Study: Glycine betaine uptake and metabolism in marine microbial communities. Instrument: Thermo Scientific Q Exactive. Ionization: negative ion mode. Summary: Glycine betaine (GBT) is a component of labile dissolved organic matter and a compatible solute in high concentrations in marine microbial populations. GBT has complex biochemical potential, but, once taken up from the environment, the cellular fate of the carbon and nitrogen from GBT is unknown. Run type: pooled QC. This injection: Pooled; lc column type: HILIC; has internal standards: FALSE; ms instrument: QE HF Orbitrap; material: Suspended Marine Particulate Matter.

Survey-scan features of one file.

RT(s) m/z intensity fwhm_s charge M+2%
139 60.9831 1.4e6 12 - -
144 62.9960 7.8e6 217 - -
148 178.0535 1.1e6 6 - -
149 115.0752 1.1e7 6 1 -
149 107.0351 2.5e6 3 - -
149 132.0556 1.7e6 4 - -
150 60.9830 1.3e6 4 - -
151 94.9794 2.0e6 37 - -
151 131.0702 9.7e5 6 - -
155 106.0399 8.4e6 4 - -
155 82.0398 1.2e6 4 - -
156 60.9831 1.4e6 24 - -
160 91.0208 1.4e7 5 1 3
160 106.0398 1.2e7 4 1 -
160 107.0351 2.9e6 4 - -
160 132.0556 2.1e6 4 - -
160 145.0509 1.1e6 5 - -
161 101.0596 5.7e6 4 - -
161 124.9902 1.3e6 5 - -
161 451.3291 1.3e6 5 1 -
161 74.9895 1.2e6 5 - -
161 237.1242 1.1e6 5 - -
161 514.3241 1.0e6 4 1 -
162 121.0283 4.1e7 4 1 -
162 225.1605 1.1e7 5 1 -
162 209.0451 2.5e6 4 - -
166 109.0395 1.1e6 6 - -
168 61.9870 2.0e6 4 - -
168 61.0005 1.4e6 31 - -
174 61.0004 1.5e6 21 - -
177 337.9060 1.0e6 83 - -
179 60.9830 1.4e6 11 - -
180 61.9870 2.2e6 16 - -
181 60.9667 1.1e6 8 - -
181 166.0534 1.1e6 485 - -
182 116.9273 2.3e6 56 - -
189 106.0398 4.9e6 8 - -
189 107.0351 1.2e6 7 - -
193 61.9870 2.3e6 24 - -
193 60.9829 1.4e6 7 - -
197 107.0351 1.2e6 6 - -
201 94.9793 2.1e6 11 - -
201 61.0002 1.3e6 7 - -
204 107.0351 2.0e6 8 - -
205 60.9835 1.3e6 6 - -
208 106.0398 1.1e7 7 1 -
208 83.0238 2.6e6 4 - -
208 129.0596 2.5e6 20 - -
208 109.0395 1.7e6 5 - -
208 82.0398 1.3e6 4 - -
208 91.0289 1.2e6 7 - -
208 65.0133 9.9e5 7 - -
208 145.0509 9.8e5 5 - -
209 60.9829 1.3e6 14 - -
211 60.0079 2.0e6 10 - -
212 60.9815 1.1e6 6 - -
217 94.9793 2.1e6 4 - -
217 249.9765 1.1e6 506 - -
218 106.0398 1.6e7 4 1 -
218 83.0238 4.8e6 4 - -
218 107.0351 2.9e6 4 - -
218 109.0395 2.7e6 4 - -
218 82.0398 1.9e6 4 - -
218 91.0289 1.8e6 4 - -
218 145.0509 1.5e6 6 - -
218 132.0556 1.5e6 4 - -
218 92.0241 1.3e6 5 - -
218 68.0129 1.3e6 6 - -
218 82.0285 9.8e5 6 - -
223 60.9918 7.0e8 217 1 -
224 60.0079 2.3e6 41 - -
225 116.9274 1.8e6 23 - -
226 107.0351 1.4e6 7 - -
229 60.9829 1.5e6 19 - -
232 60.9665 1.4e6 4 - -
233 61.0167 1.1e6 5 - -
234 61.9870 2.5e6 21 - -
235 106.0398 1.2e7 7 1 -
235 83.0238 3.4e6 4 - -
235 107.0351 2.3e6 7 - -
235 65.0132 1.8e6 4 - -
235 109.0395 1.7e6 7 - -
235 82.0398 1.6e6 4 - -
235 91.0290 1.4e6 7 - -
235 132.0556 1.2e6 7 - -
237 94.9794 2.3e6 21 - -
237 61.0005 1.4e6 20 - -
240 61.9870 2.6e6 7 - -
241 94.9793 2.2e6 5 - -
241 60.9829 1.5e6 18 - -
241 126.9039 1.1e6 11 - -
242 132.0556 1.1e6 4 - -
251 209.9485 2.3e6 8 1 14
251 60.9666 1.3e6 5 - -
251 146.9649 1.1e6 25 - -
252 61.9870 2.6e7 15 - -
254 115.0254 1.3e6 15 - -
257 106.0398 3.8e7 4 1 -
257 107.0351 5.4e6 4 - -
257 109.0395 4.8e6 4 - -
257 83.0238 4.5e6 3 - -
257 91.0289 3.6e6 4 - -
257 82.0398 3.4e6 4 - -
257 132.0556 3.3e6 4 - -
257 145.0509 3.1e6 5 - -
257 92.0242 2.8e6 4 - -
257 65.0132 2.6e6 4 - -
257 121.0508 2.0e6 4 - -
257 120.0555 1.9e6 5 - -
257 136.0505 1.8e6 4 - -
257 133.0508 1.8e6 6 - -
257 105.0446 1.7e6 6 - -
257 130.0399 1.6e6 7 - -
257 81.0445 1.4e6 4 - -
257 186.0778 1.4e6 7 - -
257 68.0129 1.4e6 5 - -
257 150.0662 1.4e6 7 - -
257 148.0506 1.3e6 4 - -
257 131.0352 1.3e6 7 - -
257 157.0510 1.3e6 5 - -
257 111.0552 1.3e6 4 - -
257 171.0668 1.2e6 7 - -
257 123.0552 1.1e6 4 - -
257 110.0347 1.0e6 4 - -
257 82.0285 9.8e5 4 - -
263 94.9794 2.4e6 10 - -
263 60.9828 1.2e6 11 - -
266 106.0399 8.1e6 4 - -
266 107.0351 1.7e6 8 - -
266 132.0556 1.1e6 7 - -
270 60.9918 7.0e8 53 1 -
272 60.9829 1.4e6 11 - -
274 61.0003 1.4e6 47 - -
278 106.0398 8.5e6 3 1 -
278 60.9879 7.6e6 267 - -
278 109.0395 1.5e6 4 - -
278 283.2642 1.3e6 435 - -
278 91.0289 1.1e6 4 - -
284 179.0867 1.5e6 36 - -
285 60.9828 1.4e6 7 - -
287 61.9870 2.4e6 5 - -
290 60.9831 1.2e6 5 - -
292 106.0399 8.7e6 3 1 -
292 107.0351 2.5e6 3 - -
292 132.0556 1.4e6 3 - -
294 61.9870 2.2e6 8 - -
297 83.0238 2.8e6 4 - -
297 65.0132 1.3e6 7 - -
299 93.0001 9.8e5 18 - -
300 60.9823 1.0e6 7 - -
301 61.0007 1.4e6 22 - -
301 60.9667 1.3e6 5 - -
302 106.0399 7.8e6 6 - -
302 83.0238 2.1e6 5 - -
302 107.0351 1.9e6 6 - -
302 109.0396 1.2e6 7 - -
302 82.0398 9.8e5 5 - -
305 60.0079 2.3e6 72 - -
305 60.9832 1.4e6 14 - -
307 61.9870 2.4e6 11 - -
308 94.9794 3.6e6 135 - -
312 60.9832 1.3e6 16 - -
318 106.0398 7.3e6 6 - -
318 107.0351 1.7e6 6 - -
318 60.9666 1.7e6 4 - -
318 61.0166 1.2e6 4 - -
318 132.0556 1.0e6 6 - -
319 60.9878 6.8e6 32 - -
319 61.9870 2.3e6 25 - -
320 60.9831 1.4e6 12 - -
322 61.0004 1.5e6 71 - -
322 60.9665 1.3e6 4 - -
324 60.9824 1.1e6 3 - -
330 136.0402 2.7e6 20 - -
332 62.9960 8.0e6 130 - -
333 60.9918 7.0e8 77 - -
342 60.9666 1.1e6 6 - -
350 60.9668 1.3e6 6 - -
350 60.9829 1.3e6 5 - -
352 60.9957 7.7e6 195 - -
353 106.0398 9.0e6 4 1 -
353 109.0395 1.6e6 4 - -
353 107.0351 1.6e6 4 - -
353 91.0289 1.2e6 4 - -
353 82.0398 1.0e6 4 - -
354 60.0079 2.1e6 8 1 -
357 106.0398 9.0e6 4 1 -
357 107.0351 1.7e6 4 - -
357 132.0556 1.4e6 5 - -
359 60.9832 1.4e6 15 - -
363 60.0079 2.3e6 64 - -
366 60.9878 7.0e6 22 - -
371 61.0004 1.3e6 25 - -
372 60.9829 1.3e6 17 - -
376 106.0398 1.1e7 6 1 -
376 107.0351 3.0e6 4 - -
376 83.0238 2.4e6 4 - -
376 109.0395 1.7e6 4 - -
376 132.0556 1.7e6 6 - -
376 91.0289 1.2e6 6 - -
